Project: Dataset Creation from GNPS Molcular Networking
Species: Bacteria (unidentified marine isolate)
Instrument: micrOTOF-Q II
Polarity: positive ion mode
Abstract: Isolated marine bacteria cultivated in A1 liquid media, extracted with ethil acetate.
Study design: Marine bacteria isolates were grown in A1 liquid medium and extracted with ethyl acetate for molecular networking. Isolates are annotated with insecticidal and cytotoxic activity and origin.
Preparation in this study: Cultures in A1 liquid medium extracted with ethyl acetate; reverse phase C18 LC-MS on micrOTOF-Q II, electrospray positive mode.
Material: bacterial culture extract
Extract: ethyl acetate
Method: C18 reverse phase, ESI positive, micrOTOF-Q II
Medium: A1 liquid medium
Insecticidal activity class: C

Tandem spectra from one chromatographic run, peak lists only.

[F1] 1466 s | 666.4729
|mz|RelativeIntensity|
|:---|:---|
|95.078|9|
|121.060|6|
|131.077|3|
|133.087|14|
|265.159|5|
|275.268|4|
|276.278|3|
|277.214|14|
|291.231|4|
|303.240|5|
|309.180|3|
|321.239|12|
|327.197|4|
|353.206|4|
|354.215|4|
|365.267|3|
|367.214|5|
|368.238|4|
|371.234|4|
|421.241|6|
|469.385|3|
|535.312|11|
|536.314|4|
|647.429|65|
|648.432|34|
|648.957|4|
|649.435|10|
|664.460|100|

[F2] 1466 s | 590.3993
|mz|RelativeIntensity|
|:---|:---|
|105.062|18|
|121.066|43|
|128.073|14|
|130.032|17|
|133.081|28|
|135.102|11|
|271.140|13|
|283.169|22|
|289.203|43|
|291.233|100|
|292.240|14|
|293.152|11|
|309.194|16|
|333.210|17|
|335.252|38|
|353.220|23|
|397.245|17|
|443.334|13|
|447.253|25|
|503.300|13|
|529.310|11|
|561.314|12|
|571.375|38|
|572.373|17|
|573.375|29|
|573.673|12|
|588.403|45|
|590.395|64|

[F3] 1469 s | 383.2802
|mz|RelativeIntensity|
|:---|:---|
|103.064|14|
|104.052|18|
|107.080|20|
|120.047|12|
|121.077|21|
|133.079|13|
|149.168|17|
|230.044|14|
|261.097|19|
|271.206|19|
|279.180|16|
|285.246|21|
|299.190|18|
|305.253|20|
|309.227|14|
|318.106|17|
|321.219|16|
|337.075|15|
|340.407|21|
|342.889|8|
|343.133|100|
|344.127|37|
|347.264|42|
|357.252|17|
|360.051|21|
|366.437|11|
|380.302|10|
|381.238|25|

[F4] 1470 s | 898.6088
|mz|RelativeIntensity|
|:---|:---|
|121.062|68|
|272.248|89|
|282.153|62|
|291.229|52|
|292.236|100|
|312.086|59|
|319.256|56|
|361.941|58|
|405.976|55|
|421.284|53|
|445.273|59|
|456.103|55|
|503.304|52|
|508.365|61|
|527.116|53|
|539.218|64|
|602.251|77|
|603.502|53|
|630.270|56|
|663.462|71|
|693.917|53|
|695.810|65|
|701.490|55|
|706.401|70|
|763.511|59|
|866.084|77|
|882.584|73|
|883.570|79|

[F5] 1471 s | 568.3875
|mz|RelativeIntensity|
|:---|:---|
|103.057|11|
|105.061|17|
|107.072|9|
|119.081|12|
|121.060|48|
|122.060|16|
|133.099|15|
|136.036|9|
|145.094|8|
|259.151|9|
|273.217|25|
|279.102|13|
|287.186|10|
|290.259|10|
|291.228|100|
|292.234|15|
|309.189|17|
|310.173|8|
|315.170|8|
|317.242|13|
|335.265|9|
|336.254|10|
|353.214|17|
|359.199|9|
|397.240|24|
|441.322|10|
|503.311|13|
|517.296|11|

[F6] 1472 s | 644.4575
|mz|RelativeIntensity|
|:---|:---|
|95.080|100|
|109.120|25|
|133.089|41|
|275.274|31|
|283.194|30|
|299.201|24|
|310.195|25|
|316.199|43|
|327.197|29|
|333.197|28|
|337.312|52|
|343.124|73|
|344.132|86|
|353.215|34|
|355.210|26|
|358.206|22|
|381.331|43|
|397.223|26|
|399.268|37|
|429.343|23|
|430.325|25|
|447.342|96|
|448.334|28|
|473.268|24|
|591.363|40|
|611.351|24|
|635.394|30|
|641.404|42|

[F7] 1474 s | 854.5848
|mz|RelativeIntensity|
|:---|:---|
|98.059|10|
|131.072|11|
|133.100|11|
|147.085|11|
|273.225|11|
|289.213|12|
|291.231|53|
|292.239|11|
|316.109|20|
|317.153|11|
|322.110|12|
|335.108|11|
|335.263|11|
|343.135|14|
|348.268|12|
|437.271|14|
|444.070|10|
|451.234|15|
|539.836|14|
|558.125|12|
|638.264|11|
|732.557|14|
|837.540|33|
|838.553|43|
|839.530|28|
|839.761|12|
|841.605|11|
|854.575|100|

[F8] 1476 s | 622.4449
|mz|RelativeIntensity|
|:---|:---|
|89.053|4|
|105.066|3|
|107.078|6|
|109.098|5|
|121.062|9|
|133.086|14|
|277.211|29|
|303.231|7|
|309.180|9|
|315.189|3|
|321.146|11|
|321.238|19|
|322.251|4|
|323.162|5|
|327.195|8|
|337.315|4|
|381.334|3|
|409.336|4|
|491.281|22|
|492.285|6|
|546.404|3|
|559.385|3|
|603.408|100|
|604.410|48|
|605.420|12|
|606.414|3|
|620.434|100|
|622.438|18|

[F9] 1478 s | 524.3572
|mz|RelativeIntensity|
|:---|:---|
|91.048|10|
|103.057|18|
|105.059|18|
|106.081|9|
|119.040|10|
|121.060|89|
|131.082|9|
|133.082|34|
|265.185|16|
|273.218|30|
|289.079|18|
|291.225|100|
|292.235|31|
|309.178|25|
|311.195|11|
|317.227|16|
|318.243|12|
|320.257|12|
|335.060|11|
|335.248|31|
|341.207|11|
|351.182|11|
|353.207|18|
|441.311|11|
|485.331|11|
|503.292|18|
|521.273|10|
|522.369|10|

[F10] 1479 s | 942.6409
|mz|RelativeIntensity|
|:---|:---|
|133.077|61|
|147.079|28|
|248.274|30|
|291.223|100|
|293.244|32|
|316.191|35|
|323.160|26|
|327.966|51|
|343.134|74|
|344.115|33|
|356.106|47|
|359.142|34|
|367.324|33|
|385.174|29|
|424.300|29|
|462.273|32|
|476.204|31|
|484.401|33|
|510.412|30|
|525.354|27|
|574.342|29|
|645.335|27|
|648.251|28|
|709.348|28|
|793.601|28|
|851.309|29|
|926.485|28|
|930.550|26|

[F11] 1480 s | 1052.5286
|mz|RelativeIntensity|
|:---|:---|
|101.055|20|
|110.061|8|
|123.039|5|
|155.066|7|
|169.090|7|
|295.106|5|
|300.194|7|
|321.138|5|
|343.137|16|
|355.179|5|
|359.174|6|
|455.310|6|
|473.269|7|
|480.223|5|
|491.256|6|
|563.276|5|
|641.295|5|
|645.305|8|
|663.350|11|
|687.334|5|
|743.462|5|
|810.558|5|
|1017.441|6|
|1035.482|9|
|1036.479|5|
|1038.607|7|
|1050.756|5|
|1052.528|100|

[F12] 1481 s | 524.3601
|mz|RelativeIntensity|
|:---|:---|
|91.049|7|
|93.066|6|
|103.052|9|
|105.067|31|
|107.050|9|
|119.044|5|
|121.063|40|
|131.065|7|
|133.083|26|
|177.110|5|
|265.174|7|
|273.215|5|
|283.179|6|
|291.230|100|
|292.229|18|
|299.188|5|
|309.184|13|
|315.180|7|
|323.183|6|
|335.257|14|
|343.207|7|
|353.212|6|
|354.221|6|
|359.196|6|
|371.222|7|
|397.247|9|
|474.282|6|
|485.322|7|

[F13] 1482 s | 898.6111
|mz|RelativeIntensity|
|:---|:---|
|131.082|38|
|133.071|51|
|150.085|37|
|165.866|28|
|291.235|89|
|344.134|26|
|344.220|33|
|355.226|31|
|395.401|26|
|423.292|28|
|424.886|26|
|426.164|37|
|433.766|45|
|456.249|31|
|481.363|28|
|488.225|35|
|499.140|36|
|551.175|34|
|568.211|36|
|586.352|28|
|611.743|30|
|633.388|32|
|653.519|34|
|664.432|38|
|705.473|35|
|758.418|29|
|882.607|69|
|883.551|100|

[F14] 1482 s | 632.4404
|mz|RelativeIntensity|
|:---|:---|
|95.074|3|
|107.078|4|
|109.092|3|
|121.062|4|
|133.088|4|
|265.165|4|
|271.205|4|
|289.215|16|
|290.217|5|
|291.244|4|
|309.181|4|
|315.249|3|
|316.192|3|
|321.146|4|
|333.246|6|
|334.241|3|
|403.224|4|
|421.296|3|
|472.381|4|
|491.277|16|
|492.305|3|
|553.354|3|
|571.373|8|
|615.408|68|
|616.411|26|
|617.406|10|
|630.382|4|
|632.433|100|

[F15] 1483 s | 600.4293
|mz|RelativeIntensity|
|:---|:---|
|95.081|70|
|109.105|89|
|112.119|20|
|121.100|24|
|133.085|32|
|275.266|24|
|283.189|27|
|310.202|21|
|329.229|21|
|343.137|42|
|345.253|21|
|353.240|29|
|353.789|21|
|383.318|21|
|397.250|25|
|415.259|26|
|459.289|27|
|483.341|22|
|485.382|19|
|529.320|26|
|571.400|22|
|581.426|82|
|583.393|22|
|587.386|22|
|591.344|66|
|597.339|38|
|598.330|79|
|600.436|100|

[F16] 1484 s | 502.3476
|mz|RelativeIntensity|
|:---|:---|
|89.054|11|
|91.050|28|
|93.063|10|
|103.049|8|
|105.068|11|
|107.071|10|
|116.053|7|
|119.086|13|
|121.063|62|
|133.087|43|
|134.083|10|
|265.168|10|
|273.216|13|
|283.162|8|
|289.218|21|
|290.256|9|
|291.235|100|
|292.239|10|
|310.183|10|
|317.234|8|
|327.194|8|
|335.259|18|
|341.213|8|
|359.207|36|
|371.226|10|
|429.247|9|
|483.321|31|
|485.360|9|

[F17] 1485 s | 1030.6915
|mz|RelativeIntensity|
|:---|:---|
|115.067|1|
|117.086|1|
|121.068|1|
|122.060|1|
|131.084|2|
|133.091|3|
|177.150|1|
|247.214|1|
|262.250|1|
|273.275|1|
|274.238|2|
|289.247|4|
|291.227|11|
|292.238|2|
|324.321|3|
|327.208|1|
|343.144|1|
|428.387|1|
|445.215|1|
|482.728|1|
|543.454|1|
|626.051|1|
|663.264|2|
|740.474|1|
|1013.662|4|
|1014.642|2|
|1021.975|1|
|1030.685|100|

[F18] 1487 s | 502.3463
|mz|RelativeIntensity|
|:---|:---|
|91.050|17|
|93.066|7|
|103.049|17|
|104.056|10|
|105.066|21|
|107.075|9|
|117.082|11|
|119.077|12|
|121.062|62|
|131.075|8|
|133.086|53|
|165.087|8|
|265.160|6|
|273.222|9|
|279.160|6|
|289.219|9|
|291.230|100|
|292.236|19|
|309.188|12|
|317.247|13|
|335.259|21|
|341.195|6|
|353.214|10|
|359.198|8|
|371.213|5|
|397.241|12|
|483.325|7|
|484.329|6|

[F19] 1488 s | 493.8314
|mz|RelativeIntensity|
|:---|:---|
|92.049|24|
|101.065|12|
|103.045|24|
|104.064|25|
|107.084|40|
|112.116|14|
|121.060|27|
|130.042|100|
|133.086|18|
|265.154|22|
|271.213|17|
|276.123|13|
|281.162|19|
|291.229|40|
|315.183|13|
|331.179|15|
|333.236|13|
|351.107|12|
|353.315|36|
|386.217|18|
|395.212|16|
|398.221|12|
|438.332|12|
|456.122|13|
|457.323|29|
|461.249|15|
|491.296|20|
|492.291|20|

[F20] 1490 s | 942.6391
|mz|RelativeIntensity|
|:---|:---|
|105.065|23|
|121.059|92|
|146.049|25|
|149.091|22|
|273.244|22|
|291.227|100|
|292.209|26|
|327.227|28|
|335.256|48|
|359.213|22|
|385.185|25|
|410.138|29|
|410.332|23|
|441.256|22|
|441.397|30|
|449.380|22|
|629.432|28|
|646.755|24|
|649.354|26|
|683.408|23|
|701.330|24|
|708.415|22|
|925.931|24|
|926.641|52|
|927.629|67|
|928.593|58|
|929.578|22|
|942.644|67|

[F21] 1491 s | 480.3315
|mz|RelativeIntensity|
|:---|:---|
|89.054|7|
|91.051|17|
|93.064|9|
|103.052|21|
|105.067|17|
|107.055|7|
|117.068|21|
|121.064|76|
|122.065|11|
|131.079|9|
|133.085|37|
|265.160|8|
|273.221|17|
|283.172|15|
|289.241|12|
|291.232|100|
|292.230|14|
|297.173|10|
|309.194|15|
|317.249|12|
|327.208|10|
|335.250|7|
|341.192|9|
|341.302|57|
|343.125|15|
|353.215|8|
|397.237|10|
|459.293|9|

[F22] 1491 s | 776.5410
|mz|RelativeIntensity|
|:---|:---|
|103.035|44|
|180.067|23|
|265.254|56|
|284.210|25|
|285.120|45|
|290.089|22|
|323.254|24|
|343.138|52|
|345.148|36|
|349.357|32|
|359.157|25|
|373.178|100|
|383.181|24|
|399.273|22|
|421.226|22|
|421.321|23|
|441.371|23|
|462.357|21|
|482.310|32|
|525.388|25|
|595.387|21|
|598.468|21|
|661.472|22|
|663.359|25|
|725.436|24|
|745.981|28|
|759.506|22|
|760.490|49|

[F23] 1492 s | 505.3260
|mz|RelativeIntensity|
|:---|:---|
|91.051|25|
|93.066|10|
|103.051|28|
|104.054|13|
|105.068|16|
|107.052|29|
|113.062|11|
|119.084|22|
|121.062|100|
|122.070|12|
|131.069|21|
|133.084|75|
|265.160|14|
|273.211|10|
|283.176|15|
|289.229|9|
|291.229|100|
|292.237|43|
|335.269|11|
|336.257|13|
|353.201|11|
|354.216|11|
|385.218|9|
|398.248|11|
|415.252|10|
|451.232|17|
|495.263|10|
|503.283|15|

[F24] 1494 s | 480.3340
|mz|RelativeIntensity|
|:---|:---|
|91.049|20|
|93.064|20|
|103.050|28|
|104.058|10|
|105.066|24|
|107.060|8|
|117.076|15|
|119.079|21|
|121.063|100|
|133.084|91|
|147.081|9|
|165.095|14|
|273.217|16|
|283.182|8|
|291.230|100|
|292.233|27|
|297.170|9|
|309.195|9|
|335.261|12|
|336.260|7|
|341.301|15|
|343.140|9|
|353.224|15|
|371.230|9|
|397.238|9|
|415.243|7|
|441.269|7|
|459.274|14|

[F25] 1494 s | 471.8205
|mz|RelativeIntensity|
|:---|:---|
|91.045|20|
|96.033|15|
|104.052|19|
|121.078|21|
|128.055|14|
|133.081|36|
|147.070|17|
|149.093|14|
|161.123|16|
|166.096|15|
|265.183|15|
|273.211|22|
|275.214|16|
|289.274|15|
|291.229|100|
|301.140|37|
|307.248|13|
|309.209|17|
|335.246|13|
|373.163|13|
|384.351|14|
|385.272|21|
|437.246|20|
|453.328|22|
|454.290|16|
|455.338|18|
|456.296|14|
|469.267|18|

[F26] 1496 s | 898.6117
|mz|RelativeIntensity|
|:---|:---|
|89.054|10|
|101.081|11|
|103.049|9|
|118.074|10|
|125.133|12|
|133.086|38|
|150.092|9|
|163.114|10|
|165.141|9|
|247.211|13|
|265.146|9|
|271.157|11|
|291.231|31|
|292.233|51|
|326.143|11|
|344.169|15|
|396.220|10|
|411.348|16|
|443.287|10|
|530.338|9|
|653.437|10|
|716.324|10|
|777.367|12|
|827.383|11|
|882.560|44|
|883.581|100|
|884.581|28|
|898.615|25|

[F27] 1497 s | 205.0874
|mz|RelativeIntensity|
|:---|:---|
|103.052|100|
|107.075|31|
|116.067|48|
|121.013|51|

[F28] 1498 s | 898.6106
|mz|RelativeIntensity|
|:---|:---|
|89.049|10|
|92.051|11|
|107.080|14|
|119.052|9|
|121.060|31|
|131.061|10|
|131.124|11|
|133.083|30|
|135.081|13|
|165.094|9|
|291.227|54|
|292.238|41|
|293.242|19|
|343.137|25|
|344.138|15|
|353.310|9|
|371.223|17|
|380.291|10|
|505.285|9|
|621.296|13|
|624.382|8|
|805.280|11|
|817.433|15|
|822.489|9|
|882.577|73|
|883.594|100|
|884.595|26|
|885.629|10|

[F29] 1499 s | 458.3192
|mz|RelativeIntensity|
|:---|:---|
|93.064|15|
|103.050|27|
|104.054|17|
|105.067|24|
|107.080|17|
|117.075|10|
|119.081|22|
|121.063|63|
|122.066|12|
|133.086|62|
|147.082|12|
|165.094|8|
|289.243|8|
|291.231|100|
|292.233|19|
|309.190|13|
|315.175|96|
|316.179|27|
|317.237|9|
|335.262|15|
|341.200|12|
|353.222|11|
|359.216|8|
|415.249|11|
|416.252|8|
|429.250|11|
|439.303|19|
|440.305|8|

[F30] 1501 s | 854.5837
|mz|RelativeIntensity|
|:---|:---|
|91.048|2|
|121.064|8|
|122.064|3|
|131.061|3|
|133.084|16|
|134.084|6|
|175.102|3|
|289.256|3|
|291.230|17|
|292.235|12|
|293.237|4|
|299.193|2|
|309.186|4|
|317.248|2|
|335.247|8|
|336.254|4|
|353.215|4|
|379.267|3|
|425.320|3|
|441.277|3|
|712.418|3|
|820.556|3|
|837.564|12|
|838.563|71|
|839.567|19|
|840.550|5|
|850.310|3|
|854.586|100|

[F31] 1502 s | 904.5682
|mz|RelativeIntensity|
|:---|:---|
|101.060|41|
|278.073|30|
|301.169|37|
|303.164|40|
|307.215|28|
|311.136|44|
|337.399|26|
|343.145|67|
|344.973|29|
|355.149|30|
|387.202|34|
|397.219|25|
|425.299|29|
|426.294|30|
|430.101|57|
|455.194|34|
|463.734|30|
|473.238|29|
|487.228|40|
|491.256|43|
|532.270|27|
|546.342|26|
|609.358|30|
|673.346|67|
|691.318|28|
|771.505|100|
|772.494|55|
|839.579|27|

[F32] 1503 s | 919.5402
|mz|RelativeIntensity|
|:---|:---|
|289.211|65|
|312.192|66|
|316.138|56|
|343.127|85|
|379.731|81|
|383.805|59|
|388.282|50|
|436.331|50|
|439.329|57|
|479.342|50|
|481.325|59|
|496.344|50|
|506.261|49|
|566.047|63|
|578.088|57|
|585.323|66|
|605.242|54|
|606.393|56|
|610.383|100|
|628.387|74|
|639.411|54|
|639.579|54|
|649.355|62|
|767.522|50|
|785.429|88|
|835.408|91|
|898.577|54|
|903.525|81|

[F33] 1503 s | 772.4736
|mz|RelativeIntensity|
|:---|:---|
|244.799|47|
|253.117|48|
|287.252|48|
|289.232|87|
|291.280|49|
|316.190|73|
|332.176|84|
|343.143|73|
|345.225|63|
|365.080|58|
|368.340|56|
|380.173|49|
|383.179|47|
|395.357|48|
|419.225|63|
|432.301|60|
|458.318|90|
|458.820|100|
|459.311|91|
|461.370|74|
|463.263|53|
|477.334|74|
|508.279|85|
|551.340|52|
|614.331|56|
|617.895|52|
|702.379|53|
|725.377|49|

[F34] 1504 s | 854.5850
|mz|RelativeIntensity|
|:---|:---|
|91.054|2|
|107.070|3|
|119.082|4|
|121.063|9|
|131.068|4|
|133.084|19|
|134.088|4|
|247.194|3|
|248.208|5|
|289.250|4|
|291.230|31|
|292.232|13|
|335.254|6|
|336.259|3|
|379.284|3|
|397.250|3|
|398.248|4|
|441.257|5|
|486.297|3|
|511.348|3|
|529.318|3|
|837.569|15|
|838.563|87|
|838.833|5|
|839.567|33|
|840.560|9|
|851.009|2|
|854.580|100|

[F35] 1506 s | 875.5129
|mz|RelativeIntensity|
|:---|:---|
|111.102|75|
|284.193|43|
|294.216|47|
|297.179|76|
|321.201|53|
|327.097|45|
|335.298|67|
|343.137|62|
|370.182|62|
|376.226|54|
|434.212|63|
|454.236|100|
|490.279|45|
|517.276|46|
|535.374|45|
|565.368|41|
|581.234|46|
|587.289|57|
|600.392|53|
|631.232|55|
|632.403|45|
|656.427|45|
|724.637|64|
|778.625|42|
|797.035|71|
|842.504|70|
|859.638|50|
|862.562|43|

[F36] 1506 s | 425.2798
|mz|RelativeIntensity|
|:---|:---|
|107.018|2|
|121.042|4|
|271.213|2|
|289.230|62|
|290.228|9|
|307.236|100|
|308.244|17|
|309.244|3|
|423.293|4|
|425.283|10|

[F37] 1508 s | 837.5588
|mz|RelativeIntensity|
|:---|:---|
|105.055|12|
|133.082|58|
|135.074|17|
|273.214|24|
|284.205|13|
|291.240|36|
|292.053|16|
|293.229|12|
|301.122|19|
|310.060|12|
|335.254|55|
|343.113|13|
|371.230|16|
|380.294|13|
|403.192|14|
|425.278|14|
|447.262|20|
|486.287|13|
|488.118|13|
|574.377|14|
|585.297|12|
|669.292|14|
|673.404|13|
|711.420|21|
|730.338|14|
|793.513|18|
|812.948|15|
|837.550|100|

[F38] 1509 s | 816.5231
|mz|RelativeIntensity|
|:---|:---|
|262.155|2|
|277.699|1|
|284.155|1|
|288.071|1|
|311.121|3|
|313.180|1|
|315.165|1|
|350.347|1|
|363.268|1|
|391.188|1|
|401.322|1|
|405.240|2|
|450.045|1|
|452.012|1|
|459.355|2|
|476.250|1|
|482.229|1|
|487.304|2|
|628.896|1|
|654.578|1|
|683.446|4|
|692.221|2|
|704.368|1|
|730.410|5|
|731.404|3|
|732.409|2|
|783.606|1|
|816.511|100|

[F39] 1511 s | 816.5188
|mz|RelativeIntensity|
|:---|:---|
|141.077|1|
|262.161|1|
|267.172|1|
|277.178|1|
|283.174|1|
|285.179|1|
|287.131|1|
|311.135|1|
|319.224|1|
|347.163|1|
|374.280|1|
|391.200|1|
|393.105|1|
|464.236|1|
|467.203|1|
|541.354|1|
|552.307|1|
|597.450|1|
|621.301|1|
|683.433|1|
|686.229|1|
|687.158|1|
|729.404|1|
|730.391|4|
|731.422|3|
|751.200|1|
|812.420|1|
|816.511|100|

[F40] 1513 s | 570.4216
|mz|RelativeIntensity|
|:---|:---|
|92.045|17|
|103.048|17|
|114.864|15|
|119.085|17|
|164.081|14|
|229.280|14|
|271.217|25|
|273.245|14|
|285.022|16|
|289.141|32|
|290.225|17|
|291.241|62|
|292.304|17|
|325.260|24|
|327.180|16|
|343.111|14|
|359.198|39|
|403.299|17|
|416.279|18|
|423.277|14|
|441.313|16|
|485.349|67|
|537.322|15|
|553.386|100|
|554.389|44|
|567.334|16|
|567.558|19|
|568.441|48|

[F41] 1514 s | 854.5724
|mz|RelativeIntensity|
|:---|:---|
|105.071|4|
|107.084|4|
|109.100|2|
|119.076|3|
|121.065|22|
|122.075|3|
|131.067|4|
|133.083|25|
|134.093|5|
|135.081|9|
|149.093|5|
|247.198|3|
|274.221|3|
|291.237|18|
|292.232|16|
|335.258|4|
|336.258|4|
|379.294|3|
|398.236|4|
|485.288|3|
|712.406|3|
|713.414|3|
|837.539|17|
|838.553|90|
|839.561|41|
|840.559|9|
|850.694|3|
|854.582|100|

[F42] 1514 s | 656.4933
|mz|RelativeIntensity|
|:---|:---|
|99.070|36|
|107.084|36|
|109.096|24|
|122.057|30|
|129.082|25|
|130.032|27|
|265.252|32|
|273.206|52|
|284.221|26|
|314.092|25|
|321.150|27|
|331.257|39|
|349.254|64|
|387.196|24|
|389.301|24|
|407.254|44|
|441.316|45|
|461.366|32|
|477.192|25|
|483.335|28|
|523.356|26|
|611.396|28|
|639.462|100|
|640.415|56|
|641.425|45|
|653.375|49|
|653.538|25|
|654.574|25|

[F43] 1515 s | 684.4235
|mz|RelativeIntensity|
|:---|:---|
|120.090|2|
|133.082|2|
|265.250|2|
|271.146|2|
|287.152|4|
|315.168|2|
|317.235|2|
|318.320|1|
|327.287|1|
|331.169|3|
|358.134|1|
|419.217|2|
|435.208|3|
|508.220|1|
|529.364|2|
|557.266|2|
|572.577|1|
|597.349|2|
|611.319|1|
|612.357|1|
|663.482|2|
|664.447|7|
|665.444|5|
|669.505|1|
|681.478|12|
|682.482|8|
|682.767|1|
|684.433|100|

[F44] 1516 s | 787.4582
|mz|RelativeIntensity|
|:---|:---|
|119.043|1|
|419.253|1|
|420.479|1|
|573.362|1|
|644.312|1|
|648.419|1|
|783.201|1|
|783.532|1|
|784.144|1|
|787.457|100|

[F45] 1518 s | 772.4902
|mz|RelativeIntensity|
|:---|:---|
|331.167|1|
|419.215|1|
|479.243|1|
|507.273|1|
|524.270|1|
|685.378|2|
|686.381|3|
|687.385|1|
|768.130|1|
|772.487|100|

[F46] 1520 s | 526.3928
|mz|RelativeIntensity|
|:---|:---|
|105.072|42|
|106.068|20|
|107.048|22|
|111.073|20|
|119.045|24|
|121.067|21|
|275.201|29|
|291.230|99|
|292.256|22|
|295.261|21|
|299.266|20|
|315.252|35|
|316.104|29|
|319.233|46|
|327.199|49|
|359.155|22|
|391.282|29|
|403.335|41|
|411.359|25|
|429.280|32|
|435.381|23|
|441.321|24|
|471.317|35|
|507.272|25|
|509.370|73|
|510.354|38|
|523.316|100|
|524.292|52|

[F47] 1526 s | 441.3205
|mz|RelativeIntensity|
|:---|:---|
|95.069|18|
|101.064|19|
|103.055|28|
|105.065|22|
|121.064|51|
|133.092|27|
|134.080|27|
|147.084|22|
|183.038|23|
|257.128|34|
|257.193|22|
|270.248|23|
|273.143|26|
|291.233|100|
|297.154|19|
|306.203|19|
|309.310|19|
|315.178|85|
|317.151|26|
|323.302|20|
|343.251|22|
|351.200|22|
|359.026|21|
|361.342|25|
|366.125|22|
|407.335|21|
|415.262|21|
|439.421|33|

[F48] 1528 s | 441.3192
|mz|RelativeIntensity|
|:---|:---|
|102.046|18|
|103.052|13|
|105.065|16|
|107.051|44|
|117.071|14|
|121.096|12|
|149.806|22|
|265.148|14|
|271.148|22|
|272.155|11|
|273.216|14|
|277.217|6|
|284.209|13|
|291.058|10|
|291.228|25|
|298.001|10|
|313.823|6|
|315.182|100|
|316.182|15|
|342.184|8|
|346.321|11|
|351.299|10|
|353.849|8|
|361.276|13|
|381.224|15|
|387.279|15|
|423.313|16|
|439.393|14|

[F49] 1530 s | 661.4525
|mz|RelativeIntensity|
|:---|:---|
|105.064|4|
|121.066|15|
|131.071|8|
|133.088|27|
|177.110|4|
|265.162|6|
|273.230|8|
|289.235|6|
|291.230|100|
|292.236|16|
|299.185|5|
|309.188|7|
|317.247|21|
|318.263|4|
|327.210|4|
|335.255|41|
|336.266|10|
|353.210|5|
|354.221|4|
|379.278|4|
|423.300|5|
|447.250|4|
|491.279|5|
|535.306|27|
|536.307|12|
|573.407|5|
|617.421|10|
|661.450|75|

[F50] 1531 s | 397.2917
|mz|RelativeIntensity|
|:---|:---|
|93.062|50|
|103.047|100|
|121.061|90|
|143.077|41|
|255.188|55|
|270.927|15|
|271.177|71|
|273.322|14|
|291.227|76|
|293.206|44|
|318.191|24|
|344.184|43|
|345.138|21|
|345.740|17|
|351.288|35|
|352.270|34|
|366.291|49|
|378.343|45|
|383.291|60|
|394.387|20|
|395.393|52|

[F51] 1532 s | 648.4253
|mz|RelativeIntensity|
|:---|:---|
|103.035|19|
|104.036|2|
|105.063|3|
|107.081|2|
|119.087|4|
|121.059|7|
|130.040|6|
|135.079|2|
|165.087|2|
|279.139|4|
|291.232|14|
|295.169|2|
|323.169|4|
|335.259|7|
|367.197|3|
|373.231|3|
|393.260|2|
|505.266|16|
|506.271|6|
|529.354|3|
|573.382|3|
|613.387|4|
|630.424|3|
|631.405|26|
|632.410|11|
|633.386|2|
|646.455|3|
|648.430|100|
